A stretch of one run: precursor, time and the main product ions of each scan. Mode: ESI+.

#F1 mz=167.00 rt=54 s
> 40 %	157.0108	142.9668	134.9197	79.0217
10–40 %	152.9302	150.9507	143.9669	141.0158	139.0001	116.9093	90.9480	78.0139	71.9298	61.0113
≤ 10 %	149.0228	134.9557	123.9913	120.0810	117.9595	115.9840	115.9643	114.9862	102.9480	89.9403	88.9529	72.9375	62.9905	62.0190

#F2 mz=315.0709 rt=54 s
> 40 %	219.0288	207.0287	195.0285	191.0337	177.0179	167.0337
10–40 %	261.0399	249.0390	237.0393	233.0441	231.0286	221.0437	215.0335	209.0437	205.0493	203.0340	193.0492	187.0384	183.0286	181.0126	179.0337	177.0542	163.0389	159.0440	151.0388	133.0283	85.0289	65.0630

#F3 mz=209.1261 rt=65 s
> 40 %	209.1259	203.9381
10–40 %	186.9265	185.9639	185.9279	184.9688	167.9534	145.0678	134.9197	81.0703
≤ 10 %	204.9370	174.9847	168.9156	167.9167	163.1118	157.0105	152.9297	149.1315	149.0596	139.1297	123.0230	121.1009	90.9479	79.0546	79.0214	71.9297	65.9967	61.0112

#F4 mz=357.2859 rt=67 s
> 40 %	357.2854	244.2015	227.1750	114.0914
10–40 %	340.2582	339.2738	209.1644	131.1178	96.0811
≤ 10 %	341.2618	322.2488	245.2050	228.1779	226.1909	210.1677	210.1493	115.0948	113.1075	69.0704	61.0113

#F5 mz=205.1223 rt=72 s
> 40 %	163.1116	161.0959	147.0802	145.1012	59.0498
10–40 %	205.1221	187.1118	182.9140	178.0862	177.0909	162.1034	159.1163	149.1320	135.1167	135.0802	133.1009	123.0803	121.1012	121.0648	119.0855	109.1012	107.0858	105.0701	95.0858	95.0494	84.9601	81.0703	67.0546

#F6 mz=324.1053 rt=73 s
> 40 %	324.1049
10–40 %	263.9418	246.9389	228.9289
≤ 10 %	294.1779	245.9317	212.8958	210.1022	163.0384	162.0525	135.9361	61.0112

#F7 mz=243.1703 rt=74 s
> 40 %	114.0915
10–40 %	131.1178	113.0599	85.0652
≤ 10 %	243.1702	225.1598	208.1329	164.9691	115.0948	96.0811	95.0495	86.0685	84.9601	67.0548

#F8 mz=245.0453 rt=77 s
> 40 %	185.9641	167.9537	166.9951	159.0085
10–40 %	230.9075	212.8971	185.0053	184.9696	157.0102	150.9510	149.9431	134.9195	109.0259	88.9530
≤ 10 %	197.9110	186.9342	184.9332	168.9613	166.9667	166.9218	152.9301	137.9429	114.0915	100.8767	90.9478	79.0216	61.0112	55.0548

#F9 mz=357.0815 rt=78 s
> 40 %	261.0390	243.0286	233.0441	219.0284	205.0492	195.0286	191.0336	177.0181	167.0337	85.0288
10–40 %	279.0490	249.0390	237.0391	221.0442	215.0336	209.0437	207.0285	199.0385	187.0391	183.0287	181.0132	179.0340	175.0387	163.0385	159.0443	133.0282	103.0392	55.0184

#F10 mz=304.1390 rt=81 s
> 40 %	184.0966	142.0861	97.0287	85.0288
10–40 %	208.0964	127.0389	114.0914	109.0285	71.0860	69.0703
≤ 10 %	250.1071	185.0997	156.1016	145.0498	143.0896	138.0915	103.0393	99.0444	97.0648	96.0811	86.0243	84.0448	81.0339	69.0340	65.0690	61.0290	60.0450	57.0341

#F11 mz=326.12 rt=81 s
> 40 %	326.1205
10–40 %	89.0600	64.0143
≤ 10 %	265.8958	237.9077	236.1863	164.0676	133.0856	106.9940

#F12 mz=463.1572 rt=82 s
> 40 %	205.0468
10–40 %	463.1562	266.0754
≤ 10 %	206.0505

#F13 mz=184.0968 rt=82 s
> 40 %	69.0704
10–40 %	184.0966	86.0240	60.0450
≤ 10 %	160.9516	160.9167	156.9751	156.1020	140.0465	138.0912	123.0441	113.9639	97.0652	95.0494	71.0861	70.0737	58.0293

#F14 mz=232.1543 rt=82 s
> 40 %	114.0915
10–40 %	214.1434	132.1017
≤ 10 %	215.1456	115.0946	115.0754	101.0599	97.0649	96.0812	83.0496	79.0216	69.0703	55.0548

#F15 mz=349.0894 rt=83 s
> 40 %	185.0418
10–40 %	349.0876	187.0365
≤ 10 %	84.9597

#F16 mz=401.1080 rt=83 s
> 40 %	219.0284	195.0286	167.0336
10–40 %	261.0389	249.0387	237.0399	233.0450	207.0285	205.0494	191.0336	183.0290	177.0180	87.0446	85.0289	59.0497
≤ 10 %	323.9081	279.0504	233.0651	231.0288	221.0449	215.0340	209.0444	181.0128	177.0542	133.0286	114.0914	103.0391	101.0594

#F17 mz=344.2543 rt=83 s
> 40 %	114.0915
10–40 %	327.2255	326.2430	244.2018	228.1593	227.1750	131.1178
≤ 10 %	328.2307	228.1796	226.1918	214.1438	133.0859	115.0948	113.1073	96.0810	89.0601	69.0703

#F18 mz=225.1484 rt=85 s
> 40 %	99.0443
10–40 %	183.1377	167.1063	165.0065	149.0959	123.1169	123.0805	121.1012	109.0649	107.0857	71.0497
≤ 10 %	225.1479	189.1276	183.0176	166.0076	165.1272	155.0218	147.1165	146.9959	137.0962	137.0116	125.0960	113.0961	100.0476	95.0858	93.0702	83.0859	55.0549

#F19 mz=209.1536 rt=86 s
> 40 %	121.1012	83.0496
10–40 %	209.1533	203.9381	167.1429	163.1479	153.0908	151.1116	109.1013	107.0857	99.0443	95.0495	93.0702	83.0860	55.0549
≤ 10 %	191.1429	185.9278	168.1465	133.1012	125.0962	123.1168	122.1045	111.0807	109.0651	97.1014	95.0858	81.0702	69.0705

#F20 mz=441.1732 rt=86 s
> 40 %	441.1724
≤ 10 %	279.1205	259.0786	256.2009	204.0758	201.0368	185.0414	142.1108	113.0208	51.0552

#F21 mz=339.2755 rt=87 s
> 40 %	339.2749
10–40 %	227.1751	114.0914	96.0811
≤ 10 %	322.2478	295.8993	228.1782	226.1914	209.1648	203.0338	163.0393	131.1180	115.0947	113.1073	61.0111

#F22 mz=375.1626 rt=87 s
> 40 %	375.1618
10–40 %	317.1199
≤ 10 %	318.1190	275.1071	66.0864	61.0110

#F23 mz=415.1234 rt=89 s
> 40 %	195.0284	83.0495
≤ 10 %	280.8045	261.0370	191.0338	177.0182	85.0287	82.9314	55.0548

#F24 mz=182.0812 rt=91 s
> 40 %	182.0808	164.0703	136.0756	108.0810
10–40 %	177.9553	159.0063	155.9745	154.0861	132.9585	126.0913	126.0550	125.0597	123.0441	114.9485	113.9638	109.0649	95.0494	84.9600	81.0704	79.0546
≤ 10 %	165.0739	158.9531	155.0700	140.0464	137.9644	102.9483	97.0650	67.0546

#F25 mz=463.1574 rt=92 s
> 40 %	205.0468
10–40 %	463.1557	266.0761
≤ 10 %	361.1173	267.0804	206.0506	108.0601	56.9169

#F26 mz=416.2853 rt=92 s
> 40 %	89.0600
10–40 %	133.0859	65.2468
≤ 10 %	314.2514	246.4041	217.5704	200.3049	129.6127	103.5353	96.7734	96.3413	88.7366	75.6291	71.7256

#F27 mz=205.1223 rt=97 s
> 40 %	205.1221	187.1115	177.1270	175.1116	163.1115	159.1165	145.1009
10–40 %	182.9140	162.1031	161.0959	157.1008	149.1324	147.1166	147.0801	135.1167	131.0858	121.1013	121.0648	119.0854	109.1015	109.0650	107.0856	95.0858	93.0701	84.9599	59.0498
≤ 10 %	163.0755	144.0935

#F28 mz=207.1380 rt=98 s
> 40 %	149.0959	123.0804	95.0858
10–40 %	207.1377	189.1271	165.1273	161.1323	147.1166	121.1012	119.0856	107.0857	85.0652	67.0548
≤ 10 %	174.1037	171.1164	147.0802	137.0959	133.1012	131.0853	124.0837	123.1167	113.0599	109.1012	109.0650	105.0700	96.0892	93.0702	83.0496

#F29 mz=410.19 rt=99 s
> 40 %	410.1864
≤ 10 %	248.1333	247.1299	229.1200	203.0523	201.0368	187.0182	185.0420	159.0232	64.0636

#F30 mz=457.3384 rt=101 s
> 40 %	114.0915
10–40 %	439.3271	340.2590	244.2017	228.1590	227.1751	131.1179	96.0809
≤ 10 %	440.3145	357.2870	341.2417	339.2767	327.2271	322.2480	309.2149	245.2062	234.9889	228.1786	226.1915	214.1432	209.1648	196.1330	195.1488	123.0804	115.0947	115.0755	113.1074	69.0704

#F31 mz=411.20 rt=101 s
> 40 %	411.1980
≤ 10 %	323.0552	203.0533	187.0184	159.0233	143.8645

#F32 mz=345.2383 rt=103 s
> 40 %	228.1591	114.0915
10–40 %	327.2275	245.1855	137.0596	132.1017
≤ 10 %	328.2313	229.1630	227.1753	214.1434	195.1491	115.0947	115.0754	96.0811	69.0704	55.0548

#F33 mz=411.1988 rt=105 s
> 40 %	411.1978
10–40 %	65.0805
≤ 10 %	249.1452	224.0868	203.0513	202.8726	149.9930	126.1584

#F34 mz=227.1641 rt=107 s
> 40 %	191.1427	151.1116	149.1324	137.0957	121.1011	109.1013	107.0855
10–40 %	203.9377	173.1317	167.0029	165.0065	163.1479	149.0957	147.1165	139.1114	135.0804	133.1011	125.0960	111.0803	105.0699	95.0857	93.0700	83.0494	81.0704	71.0495	69.0703	69.0339	57.0340

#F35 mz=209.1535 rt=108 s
> 40 %	209.1534	191.1428	173.1323	151.1117	149.1323	121.1013	109.1014	107.0858
10–40 %	203.9380	185.9277	163.1482	149.0962	147.1167	139.1119	137.0961	135.1168	135.0804	133.1012	131.0855	121.0650	95.0858	93.0703	83.0495	81.0703	71.0496	69.0705	59.0498	57.0342

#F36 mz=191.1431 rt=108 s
> 40 %	191.1429	173.1324	107.0857
10–40 %	163.1478	149.1323	149.0959	147.1167	145.1011	135.1168	135.0804	133.1012	131.0856	121.1013	119.0856	105.0700	83.0859	69.0704	69.0341	61.0113
≤ 10 %	158.1091	150.9511	146.9459	121.0650	95.0859	93.0703	83.0498	81.0704	71.0497

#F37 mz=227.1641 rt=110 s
> 40 %	151.1115	121.1012	109.1013	107.0857
10–40 %	191.1426	173.1322	167.0040	163.1481	149.1323	149.0959	139.1116	137.0959	135.1168	135.0803	133.1012	131.0851	125.0962	123.1166	95.0858	93.0703	85.0650	83.0859	83.0493	81.0704	71.0497	69.0704	69.0342	57.0341

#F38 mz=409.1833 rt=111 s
> 40 %	409.1824
≤ 10 %	247.1297	223.0735	203.0525	196.2456	125.0961	115.8594

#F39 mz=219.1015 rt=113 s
> 40 %	219.1015	189.0908	174.0673
10–40 %	201.0907	192.9620	190.0941	186.0673	175.0748	169.0645	159.0802	159.0063	157.0644	157.0109	150.9507	141.0697	134.9562	131.0854	129.0699
≤ 10 %	202.0943	191.1067	188.0826	178.9458	170.0716	161.0961	158.0724	152.9664	95.0859	61.0113

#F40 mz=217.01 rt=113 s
> 40 %	157.0108
10–40 %	115.0949	114.0915	61.0113
≤ 10 %	217.0139	199.0038	174.9847	158.0140	139.0001	132.1212	79.0215

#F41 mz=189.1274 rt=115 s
> 40 %	189.1271	171.1165
10–40 %	174.1038	161.1323	159.1171	156.0934	147.1166	147.0799	145.1013	144.9467	133.1009	119.0855	105.0701	79.0216
≤ 10 %	174.0671	172.1202	161.0956	157.0966	157.0647	143.0854	133.0642	131.0855	129.0696	95.0856	93.0701	84.0448	81.0704	69.0338

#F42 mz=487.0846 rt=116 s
> 40 %	324.0236	185.0418
10–40 %	487.0844	361.0423	325.0304
≤ 10 %	455.9037	410.6883	362.0410	355.1724	353.0641	326.0311	323.9859	211.7936	145.8783	124.9151	51.0537

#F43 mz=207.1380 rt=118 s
> 40 %	149.0959	123.0805	95.0858
10–40 %	207.1378	189.1271	184.9691	171.1162	165.1272	163.1116	161.1322	147.1166	147.0804	123.1166	121.1012	119.0855	107.0857	105.0700	85.0651	67.0547
≤ 10 %	151.0750	145.1008	137.0957	133.1012	131.0853	109.1012	109.0650	93.0702	83.0495

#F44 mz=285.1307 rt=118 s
> 40 %	191.0336
10–40 %	285.1312	253.0861	243.0647	224.9271	163.0390	121.0284
≤ 10 %	281.7875	254.9195	239.0730	225.0905	221.0588	192.0375	176.9225	153.8715	140.8480	135.0437	122.0322	114.0915	107.0494	106.0510	55.0273

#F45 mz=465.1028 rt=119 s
> 40 %	303.0493
10–40 %	304.0524
≤ 10 %	189.0914	170.9973	151.0390	114.0913	91.0395	85.0287	61.0290

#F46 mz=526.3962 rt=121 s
> 40 %	114.0915
10–40 %	228.1591	227.1750
≤ 10 %	453.3458	452.3596	357.2855	341.2424	340.2585	339.2756	322.2480	244.2015	229.1626	226.1907	210.1481	209.1646	169.1335	131.1180	115.0948	115.0754	113.1077	96.0811

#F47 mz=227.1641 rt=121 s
> 40 %	121.1012
10–40 %	191.1427	173.1322	151.1115	149.1323	147.1165	137.0960	109.1014	107.0857
≤ 10 %	163.1479	149.0958	139.1115	135.1167	135.0803	133.1010	131.0855	123.1167	122.1044	119.0855	111.0807	105.0701	95.0858	93.0703	83.0495	81.0703	71.0497	69.0704	69.0340

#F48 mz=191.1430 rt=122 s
> 40 %	191.1428	173.1323	147.1167	133.1011	121.1012
10–40 %	163.1478	158.1088	149.1323	149.0958	145.1010	135.1168	135.0803	131.0855	119.0855	107.0857	105.0701	95.0858	93.0702	71.0497	69.0705	69.0340	57.0341
≤ 10 %	174.1353	150.9507	121.0649	109.1013	97.0650	83.0860

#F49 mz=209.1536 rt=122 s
> 40 %	191.1427	121.1012
10–40 %	209.1532	203.9381	173.1322	163.1479	151.1116	149.1323	149.0961	147.1168	137.0960	135.1167	135.0804	133.1011	123.1168	109.1013	109.0649	107.0857	95.0859	93.0701	69.0704	57.0341
≤ 10 %	165.1273	131.0854	123.0806	105.0700	83.0496	71.0497

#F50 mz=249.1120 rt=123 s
> 40 %	249.1117	187.0751	159.0803
10–40 %	231.1011	216.0777	204.0779	189.0908	171.0799	161.0959	157.0645	131.0854	129.0700
≤ 10 %	221.1164	205.0836	203.0702	199.0753	188.9246	188.0800	175.0753	173.0596	170.0717	169.0766	147.1164	145.0650	144.0569	143.0852	141.0696	133.0648

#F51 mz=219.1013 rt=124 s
> 40 %	219.1012	201.0908	189.0907	174.0674
10–40 %	192.9613	190.0948	186.0673	175.0750	169.0644	159.0802	159.0066	157.0646	157.0108	150.9508	141.0696	134.9560	131.0855	129.0700
≤ 10 %	201.1633	191.1062	188.0829	187.0740	170.0720	161.0954	158.0723	152.9664	137.0592	61.0112

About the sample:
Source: Euphorbiaceae
Mass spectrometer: Q-Exactive Plus
Preparation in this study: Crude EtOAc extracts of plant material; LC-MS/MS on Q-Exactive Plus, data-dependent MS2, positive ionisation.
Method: Q-Exactive Plus, ddMS2, positive mode
Extract: ethyl acetate
Setting: New Caledonia
Material: plant crude extract
Dataset: New Caledonian Euphorbiaceae part2
